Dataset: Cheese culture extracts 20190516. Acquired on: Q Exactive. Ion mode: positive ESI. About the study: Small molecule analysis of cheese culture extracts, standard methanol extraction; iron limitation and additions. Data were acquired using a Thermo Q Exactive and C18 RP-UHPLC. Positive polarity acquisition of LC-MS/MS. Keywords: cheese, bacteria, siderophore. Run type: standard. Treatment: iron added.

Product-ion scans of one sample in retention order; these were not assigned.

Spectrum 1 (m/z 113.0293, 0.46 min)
53.9396 5
70.9422 4
70.9954 3
71.9297 11
72.0032 2
72.9374 100
80.0497 3
86.0187 2
90.9478 41
108.9583 13
113.0295 52

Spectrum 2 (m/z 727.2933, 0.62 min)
224.7632 7
266.0802 7
281.0931 11
299.1023 14
323.1033 9
341.1136 19
383.1236 100
401.1338 34
401.3725 7
411.2138 7
424.1529 9
523.9303 8
565.1402 7
605.5002 8

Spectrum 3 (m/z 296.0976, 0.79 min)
70.0657 5
73.0112 9
75.0069 9
142.0687 4
144.0644 5
149.9546 4
175.0904 52
176.0934 10
177.0854 50
178.0894 6
190.0688 5
249.0906 8
286.7694 4
296.0979 100

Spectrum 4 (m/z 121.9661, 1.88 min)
62.9295 55
80.9398 3
84.9599 11
93.0703 3
97.0078 4
99.0034 2
103.9557 5
108.9906 2
121.9663 100

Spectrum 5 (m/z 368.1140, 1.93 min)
50.0383 8
76.0095 9
93.0067 10
134.1745 10
185.0429 53
186.0463 23
187.0467 42
203.0526 80
204.0563 25
205.0571 100
206.0619 11
336.9050 12
368.1139 80

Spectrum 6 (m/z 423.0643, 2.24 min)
84.8958 4
86.0502 5
135.8692 5
160.0327 5
178.8771 5
185.0419 27
203.0526 58
224.1606 5
365.1058 100

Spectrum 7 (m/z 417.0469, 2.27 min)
98.9753 13
158.9970 12
170.9966 24
189.0067 46
201.0072 30
219.0178 21
237.0287 11
243.0179 17
261.0286 100
273.0311 6
279.0385 35
291.0399 12
302.0547 11
321.0491 15

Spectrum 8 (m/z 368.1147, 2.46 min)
64.9014 8
87.0128 7
185.0420 53
186.0457 18
187.0464 38
203.0529 84
204.0572 43
205.0570 100
206.0608 12
266.7320 8
368.1150 38

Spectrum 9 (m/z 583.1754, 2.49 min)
215.1217 13
291.0836 100
292.0864 8
293.0995 30
294.1020 2
325.0735 7

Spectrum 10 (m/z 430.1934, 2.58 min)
88.0760 100
180.1699 8
232.9730 7
232.9940 11
250.9600 10
270.9483 8
275.0052 8
348.3711 9

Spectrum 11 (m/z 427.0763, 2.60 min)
158.9967 14
170.9968 24
177.0070 13
189.0074 28
201.0072 43
219.0179 34
237.0288 14
243.0178 30
261.0286 100
265.0236 14
279.0392 54
291.0384 16
321.0496 29
427.0755 13

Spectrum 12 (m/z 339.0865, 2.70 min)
85.0342 4
105.0021 4
112.1404 3
123.9054 4
128.9301 4
168.1257 9
213.1245 5
214.1306 19
217.8972 5
291.0832 5
339.0869 100

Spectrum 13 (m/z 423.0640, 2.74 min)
80.9480 6
129.9626 4
185.0420 18
203.0527 50
309.9416 4
365.1058 100

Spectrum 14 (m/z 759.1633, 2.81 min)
170.9964 22
189.0078 17
201.0073 14
219.0179 18
237.0281 10
243.0185 14
261.0284 100
273.0293 10
279.0390 37
291.0391 11
321.0505 32
381.0692 10
417.0471 48
441.0912 35

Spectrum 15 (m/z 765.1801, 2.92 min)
176.0489 4
185.0421 15
203.0524 13
216.0483 5
356.7511 5
365.1058 100
366.1087 6
423.0677 7
484.3416 5
698.7182 7

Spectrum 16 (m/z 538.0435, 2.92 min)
304.9893 26
305.9931 2
322.9822 21
350.9771 100
351.9806 9

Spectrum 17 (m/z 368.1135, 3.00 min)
87.0953 6
185.0423 40
186.0450 13
187.0466 34
203.0526 69
204.0562 31
205.0573 100
253.9212 7
290.8615 6
298.7202 7
368.1146 63

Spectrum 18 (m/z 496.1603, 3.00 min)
80.9485 9
110.0966 9
172.0979 9
173.0748 9
188.0737 10
204.0688 19
214.1317 16
214.8928 22
291.0850 39
293.1004 27
325.0702 42
426.1189 15
478.1548 12
496.1612 100

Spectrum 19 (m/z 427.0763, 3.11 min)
158.9966 14
170.9969 20
177.0074 12
189.0072 27
201.0071 34
219.0177 30
237.0284 16
243.0177 23
261.0284 100
265.0237 12
279.0391 47
291.0385 16
321.0501 29
427.0760 12

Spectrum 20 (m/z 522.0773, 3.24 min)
85.9984 3
127.1048 3
134.8818 3
191.9009 3
233.9498 4
273.0280 4
291.0379 100
292.0405 4
303.0382 29
314.0554 6
316.9988 6
335.0102 57
396.2507 3
522.0785 9

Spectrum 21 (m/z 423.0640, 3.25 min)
80.9481 5
153.1647 3
185.0426 18
203.0528 37
365.1059 100
366.1093 9

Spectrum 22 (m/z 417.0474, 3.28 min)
98.9753 10
158.9972 15
170.9968 26
177.0074 12
182.9961 8
189.0076 34
201.0072 24
219.0179 25
237.0289 15
243.0179 20
261.0284 100
279.0391 37
291.0389 14
321.0493 35

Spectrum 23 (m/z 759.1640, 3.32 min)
170.9967 15
189.0073 17
201.0072 12
219.0181 16
243.0183 14
261.0285 100
273.0281 13
279.0393 38
291.0403 19
321.0501 38
381.0715 18
399.0818 12
417.0485 42
441.0930 25

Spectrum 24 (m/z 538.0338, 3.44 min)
142.0687 79
187.0664 28
188.0742 24
291.0005 25
296.9572 21
297.9405 100
304.9793 25
305.9876 63
308.0034 31
322.9720 53
350.9676 42
351.9754 32
352.9814 21
466.9974 29

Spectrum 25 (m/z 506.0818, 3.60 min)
265.9887 20
283.9993 32
291.0382 13
303.0383 6
319.0154 100
320.0186 9
337.0259 48
338.0285 4
435.0453 7
460.0938 3
506.0822 43

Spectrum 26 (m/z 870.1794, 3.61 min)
185.0427 16
203.0528 32
365.1059 100
366.1105 4
482.0762 4
528.0646 45
528.1415 3
529.0676 7

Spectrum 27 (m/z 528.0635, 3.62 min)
105.0621 4
203.0540 4
295.7055 4
313.0214 8
340.9975 8
357.7612 4
365.1044 9
371.3635 4
372.9006 4
384.8231 4
423.2388 4
482.0781 18
494.0806 8
528.0651 100

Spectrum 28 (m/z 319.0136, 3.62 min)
61.0320 3
82.9016 3
93.1130 3
113.9030 3
172.0009 4
265.9884 30
267.2865 4
276.0265 3
283.9995 100
285.0028 6
291.0383 15
303.0388 5
307.0145 7
319.0153 70

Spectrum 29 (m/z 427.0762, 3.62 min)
158.9967 12
170.9968 21
177.0080 14
189.0071 26
201.0071 28
219.0180 28
237.0276 15
243.0184 18
261.0287 100
265.0233 14
279.0393 52
291.0398 15
321.0503 33
427.0769 11

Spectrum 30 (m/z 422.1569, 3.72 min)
130.0653 67
131.0684 3
175.0900 9
185.0421 5
188.0739 2
203.0530 8
293.0992 100
294.1021 7
365.1061 21
422.1573 10

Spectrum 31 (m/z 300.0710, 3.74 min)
70.9955 6
144.0479 27
145.0512 6
146.0436 29
161.0714 5
173.0710 16
180.0316 11
190.0323 100
191.0357 33
192.0271 85
193.0312 26
207.0594 6
209.0548 5
300.0722 33

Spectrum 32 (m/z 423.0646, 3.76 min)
130.0652 45
131.0687 7
148.9351 2
175.0900 5
185.0423 17
188.0747 3
203.0526 36
216.8590 2
293.0990 71
294.1018 19
295.0958 2
365.1061 100
366.1095 5

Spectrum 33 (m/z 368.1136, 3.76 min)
175.9247 6
185.0422 30
186.0461 22
187.0466 28
188.0495 6
194.0925 6
203.0526 86
204.0566 40
205.0576 100
206.0613 13
209.0171 5
227.0573 6
368.1133 55

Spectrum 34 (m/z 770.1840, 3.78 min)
135.0619 7
173.0737 9
213.1059 12
227.0811 12
245.0783 76
247.0936 100
261.0697 16
293.0423 29
323.0557 33
568.6486 9

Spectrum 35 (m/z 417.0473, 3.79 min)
98.9756 17
116.9863 13
158.9966 26
170.9966 42
177.0073 13
189.0070 45
201.0075 43
219.0184 36
237.0290 20
243.0184 26
261.0282 100
279.0384 43
291.0386 16
321.0490 20

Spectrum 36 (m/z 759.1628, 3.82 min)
170.9974 28
189.0077 23
201.0072 19
219.0177 15
243.0181 20
261.0287 100
273.0294 11
279.0399 34
291.0392 16
321.0494 30
381.0717 14
399.0823 15
417.0486 45
441.0937 25

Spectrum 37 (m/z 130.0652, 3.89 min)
60.9582 4
71.9298 15
72.9375 5
84.0447 11
87.0043 11
88.9083 6
88.9527 35
89.9062 6
89.9400 19
97.0078 9
106.9633 7
107.9503 15
125.9611 34
130.0653 100

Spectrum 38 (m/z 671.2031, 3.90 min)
118.0649 3
130.0651 21
144.0810 4
172.0761 12
173.0709 7
190.0861 22
224.0556 22
225.0602 8
249.0683 5
261.0698 7
295.0573 100
296.0602 9
390.9830 3
482.1277 4

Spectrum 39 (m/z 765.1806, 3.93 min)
59.9241 2
77.8779 3
86.0259 3
180.9128 3
185.0418 10
203.0527 12
358.1928 3
365.1062 100
366.1088 6
413.4447 3
423.0632 5
537.1812 3

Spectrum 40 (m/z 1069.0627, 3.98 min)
142.0686 7
144.0843 10
188.0743 100
278.9888 3
293.9583 12
301.9818 15
302.9884 29
319.9917 6
347.9688 6
348.9765 26
535.0354 44
536.0363 3
655.4796 2
794.7274 3

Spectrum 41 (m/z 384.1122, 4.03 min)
121.0286 60
122.0319 7
138.0552 5
200.0741 23
212.0744 45
213.0773 10
246.0620 47
247.0652 10
248.0594 5
263.0887 100
264.0915 22
265.0846 13
365.1000 7
384.1150 6

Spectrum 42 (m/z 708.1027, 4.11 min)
162.0549 23
185.0423 22
203.0528 36
210.9920 15
224.0549 26
268.0132 21
280.0128 40
298.0234 40
347.0077 16
365.1056 100
366.1084 21
372.0395 15
398.0197 14
416.0283 13

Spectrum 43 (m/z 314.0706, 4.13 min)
70.9956 9
114.0378 10
120.0447 6
142.0319 23
154.0326 6
173.0716 10
176.0210 8
178.0328 9
190.0326 100
191.0351 31
192.0289 14
208.0440 12
295.0579 41
296.0615 19

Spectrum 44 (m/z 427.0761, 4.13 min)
158.9968 13
170.9965 27
177.0084 13
189.0070 28
190.0330 15
201.0074 35
219.0181 37
237.0280 15
243.0176 26
261.0287 100
279.0391 57
291.0372 16
321.0495 29
427.0803 13

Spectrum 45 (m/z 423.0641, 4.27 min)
80.9480 5
185.0423 21
203.0527 44
315.1574 2
365.1057 100
366.1104 5

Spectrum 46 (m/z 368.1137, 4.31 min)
60.0407 3
60.0813 4
68.9788 4
89.0364 4
92.0206 4
185.0423 42
186.0455 13
187.0465 29
203.0529 74
204.0563 33
205.0572 100
206.0606 10
311.3215 4
368.1138 50

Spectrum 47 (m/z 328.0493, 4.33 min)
58.9956 11
76.0223 13
120.0445 12
132.0121 8
162.0051 28
174.0219 47
178.0324 100
179.0365 20
180.0292 9
189.9999 15
190.0334 13
281.0454 9
309.0381 11
328.0493 49

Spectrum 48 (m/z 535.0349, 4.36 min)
142.0691 13
144.0842 15
187.0657 4
188.0741 100
224.0573 7
293.9581 15
301.9800 21
302.9893 65
303.9933 7
319.9914 10
344.0122 4
347.9683 12
348.9771 48
535.0357 16

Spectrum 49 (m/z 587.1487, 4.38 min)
89.0598 12
178.0335 10
190.0322 100
207.0596 21
213.2091 7
224.0202 9
233.0743 14
291.0841 25
293.0434 17
295.0577 27
297.0735 17
315.7607 7
382.0731 11
406.7732 8

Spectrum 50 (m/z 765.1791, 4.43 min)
74.9176 2
93.0791 2
138.1049 2
185.0417 11
186.9078 2
203.0527 17
217.9453 2
365.1059 100
366.1098 6
423.0645 8
536.8129 2
544.4120 2
547.2731 2

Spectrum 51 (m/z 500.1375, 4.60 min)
59.0496 28
161.0718 12
186.0591 9
188.0741 12
190.0323 100
191.0359 11
200.0742 12
207.0590 14
212.0740 32
293.0425 12
294.0420 11
295.0596 13
365.0995 41
500.1339 17

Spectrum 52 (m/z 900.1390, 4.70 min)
203.0540 5
210.0561 100
211.0595 7
279.1685 2
324.9706 28
325.9775 3
365.1055 19
366.1094 2
369.9515 5
370.9589 29
371.9619 3
557.0172 15
558.0234 17
559.0180 4

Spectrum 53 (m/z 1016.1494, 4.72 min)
56.0543 4
85.9706 4
188.0744 41
190.0321 14
244.8465 5
277.7007 5
295.0574 100
302.9889 19
348.9762 21
441.4705 6
482.1199 15
535.0351 17
535.9443 6

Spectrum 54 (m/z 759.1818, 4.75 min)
170.9966 24
189.0075 20
201.0074 21
219.0183 20
243.0174 17
261.0284 100
279.0395 34
291.0401 19
321.0498 27
348.0639 34
404.1148 19
405.1225 45
417.0487 42
441.0939 25

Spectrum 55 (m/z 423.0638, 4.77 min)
80.9482 5
183.0042 3
185.0423 22
194.0273 4
203.0527 40
229.0107 5
365.1058 100
366.1091 6

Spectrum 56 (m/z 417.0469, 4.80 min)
98.9757 12
158.9966 17
170.9965 44
177.0074 13
182.9966 16
189.0075 45
201.0078 35
219.0180 30
237.0287 26
243.0175 28
261.0287 100
279.0389 50
291.0392 20
321.0492 24

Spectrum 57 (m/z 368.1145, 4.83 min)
107.1338 4
185.0423 50
186.0458 16
187.0469 38
188.0497 4
203.0529 79
204.0567 42
205.0574 100
206.0606 11
206.0804 3
214.0702 4
222.2081 4
368.1145 63

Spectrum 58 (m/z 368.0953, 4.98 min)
185.0419 14
190.0321 13
200.0741 44
201.0777 17
202.0688 38
203.0521 25
204.0567 13
205.0576 29
212.0743 79
213.0776 32
214.0689 66
215.0728 18
248.0579 20
368.0993 100

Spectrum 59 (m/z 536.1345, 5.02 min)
142.0324 10
144.0840 11
188.0743 37
189.0785 10
190.0326 32
276.0726 100
277.0762 12
301.9806 66
302.9880 69
303.9904 12
319.9920 22
348.9779 20
396.0941 21
490.1467 11

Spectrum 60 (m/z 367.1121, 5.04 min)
185.0423 42
186.0457 35
187.0470 13
190.0323 5
200.0742 13
201.0772 9
202.0694 6
203.0528 93
204.0564 72
205.0574 33
212.0742 20
213.0775 14
214.0692 9
367.1099 100

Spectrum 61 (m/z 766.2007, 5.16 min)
56.9809 2
86.0670 2
136.1521 2
182.8835 3
185.0422 8
196.0731 2
203.0531 16
313.7386 3
365.1062 100
366.1091 22
423.0653 9
492.3799 3
578.4832 3
630.1774 4

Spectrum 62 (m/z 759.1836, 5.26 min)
170.9964 17
189.0074 17
194.0817 22
243.0179 18
261.0287 100
279.0394 34
321.0492 26
348.0650 47
381.0707 16
404.1160 31
405.1231 63
417.0479 43
441.0934 24
623.1672 28

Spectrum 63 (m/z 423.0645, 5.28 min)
80.9480 2
185.0424 20
203.0528 34
261.0160 4
365.1061 100
366.1089 7

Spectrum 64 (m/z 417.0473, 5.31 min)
98.9757 14
158.9971 18
170.9968 43
177.0080 13
189.0068 36
201.0070 29
219.0182 39
237.0298 18
243.0184 23
261.0285 100
279.0388 48
291.0402 19
321.0504 24
417.0474 11

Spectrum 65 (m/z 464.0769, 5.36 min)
86.0060 8
113.0421 8
140.0531 7
166.0690 8
200.0562 12
203.0276 8
210.0590 11
222.0222 100
244.0467 55
261.0154 9
291.0260 46
305.0042 10
343.0217 7
464.0775 61

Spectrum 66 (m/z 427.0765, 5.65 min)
158.9966 10
170.9969 15
177.0069 14
189.0074 26
201.0069 33
219.0180 28
237.0291 12
243.0175 26
261.0284 100
265.0235 11
279.0389 50
291.0387 10
321.0496 31
427.0770 11

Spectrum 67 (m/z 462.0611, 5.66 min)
101.0840 7
128.0535 7
174.0584 8
198.8686 8
217.0669 7
219.9892 38
226.0532 13
261.0150 54
285.0698 31
289.0099 100
290.0141 11
306.9501 9
380.1620 9
437.3075 10

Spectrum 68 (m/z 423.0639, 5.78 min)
80.9480 3
185.0421 20
203.0528 38
365.1059 100
366.1097 6

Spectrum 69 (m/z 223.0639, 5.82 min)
58.0657 20
59.9697 6
91.0581 8
98.9750 8
119.0492 19
121.0645 7
135.0444 9
145.0745 7
146.9123 8
167.1443 9
178.1229 19
207.0342 8
223.0637 100

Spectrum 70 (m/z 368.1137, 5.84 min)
74.0251 3
140.9531 4
142.1311 4
185.0423 39
186.0456 20
187.0469 31
188.0502 7
203.0527 86
204.0567 45
205.0574 100
206.0607 16
306.7621 4
362.2534 4
368.1141 61

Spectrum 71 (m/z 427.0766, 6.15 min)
98.9756 15
158.9967 15
170.9968 23
177.0071 16
189.0067 24
201.0073 42
219.0177 34
237.0285 16
243.0180 21
261.0283 100
279.0392 55
291.0393 15
321.0492 33
324.3269 15

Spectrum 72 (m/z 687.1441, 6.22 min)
125.1485 5
190.0322 52
206.0273 20
206.0517 10
219.1227 5
222.0045 7
224.0199 10
295.0572 100
365.0998 13
402.2359 6
482.1229 10
483.1335 7
557.1176 6

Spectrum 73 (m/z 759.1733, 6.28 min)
170.9966 22
189.0076 14
201.0077 14
219.0181 12
243.0182 16
261.0285 100
279.0393 35
291.0403 16
321.0492 28
381.0715 16
399.0808 10
405.1227 11
417.0478 40
441.0927 27

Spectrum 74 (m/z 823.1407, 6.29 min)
70.0121 3
185.0423 11
203.0523 18
365.1060 100
366.1091 4
420.4530 4
635.1322 3

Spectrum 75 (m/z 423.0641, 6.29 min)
80.9482 3
185.0422 20
203.0527 39
365.1060 100
366.1100 5

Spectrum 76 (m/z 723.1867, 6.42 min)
137.0234 12
170.9971 9
194.0812 9
219.0177 10
243.0181 18
261.0287 100
273.0287 9
279.0403 32
291.0393 18
321.0499 38
381.0710 32
399.0808 21
441.0925 77
487.2178 12

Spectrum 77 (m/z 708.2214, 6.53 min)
137.0238 7
185.0419 15
194.0818 5
195.0863 3
203.0527 33
204.0595 3
245.0518 7
365.1057 100
366.1088 25
367.1093 3
397.2608 3
448.2393 3
459.3174 3
674.6797 3

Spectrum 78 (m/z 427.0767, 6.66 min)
98.9754 12
158.9967 12
170.9961 20
177.0068 12
189.0071 24
201.0071 33
219.0178 28
237.0288 11
243.0180 21
261.0284 100
265.0237 11
279.0392 40
321.0490 27
324.3261 21

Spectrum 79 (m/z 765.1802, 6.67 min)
185.0422 12
203.0528 18
365.1059 100
366.1090 6
423.0640 7

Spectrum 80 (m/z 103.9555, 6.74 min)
58.0657 43
60.0812 4
62.9295 100
87.0443 2

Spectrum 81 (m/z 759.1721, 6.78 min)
170.9965 17
189.0069 17
201.0075 11
219.0172 12
243.0188 15
261.0285 100
273.0292 9
279.0388 33
291.0391 15
321.0492 33
381.0710 15
399.0815 13
417.0480 47
441.0914 25

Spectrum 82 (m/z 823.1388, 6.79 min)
80.9129 3
142.0319 3
144.0234 3
150.9785 3
185.0430 14
203.0524 18
273.9836 3
286.7721 4
331.2238 4
345.1424 3
365.1060 100
366.1102 8

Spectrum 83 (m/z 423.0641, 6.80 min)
80.9482 3
185.0423 20
203.0527 37
365.1059 100
366.1095 4

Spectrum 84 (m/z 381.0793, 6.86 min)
114.9673 8
120.0448 2
234.0045 100
235.0076 8
261.9995 26
263.0022 3
381.0807 25

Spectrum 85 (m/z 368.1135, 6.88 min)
60.0814 3
80.9479 3
185.0423 59
186.0457 21
187.0467 52
199.1975 3
203.0528 89
204.0565 44
205.0574 100
206.0609 18
368.1135 96

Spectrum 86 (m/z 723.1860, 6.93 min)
170.9965 7
189.0079 8
194.0817 14
219.0166 13
243.0175 12
261.0283 100
273.0276 11
279.0386 31
291.0398 16
321.0500 38
333.3731 6
381.0703 36
399.0800 18
441.0929 40

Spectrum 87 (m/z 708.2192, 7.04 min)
89.0602 2
137.0237 3
141.1025 3
185.0423 17
194.0820 4
195.0841 2
203.0526 26
204.0568 4
245.0499 4
277.1194 2
278.1217 2
365.1059 100
366.1090 23

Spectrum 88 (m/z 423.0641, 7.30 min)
80.9480 3
185.0423 20
203.0528 38
365.1060 100
366.1098 6

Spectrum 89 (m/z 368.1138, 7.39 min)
56.0048 3
185.0425 41
186.0459 22
187.0468 37
188.0508 5
203.0528 87
204.0563 41
205.0574 100
206.0612 15
368.1142 61

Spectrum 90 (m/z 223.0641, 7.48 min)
58.0655 6
58.9246 5
73.0469 5
81.0699 6
91.0581 5
97.0284 7
97.0649 6
119.0494 15
135.0439 6
178.1234 11
193.0490 5
207.0314 9
209.0117 10
223.0637 100

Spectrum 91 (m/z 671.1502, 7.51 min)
142.0322 5
178.0324 12
178.0504 6
190.0324 100
224.0206 10
224.0556 43
225.0593 10
261.0694 8
276.0721 6
287.0309 5
293.0432 7
305.0408 7
379.0581 12
484.0813 39
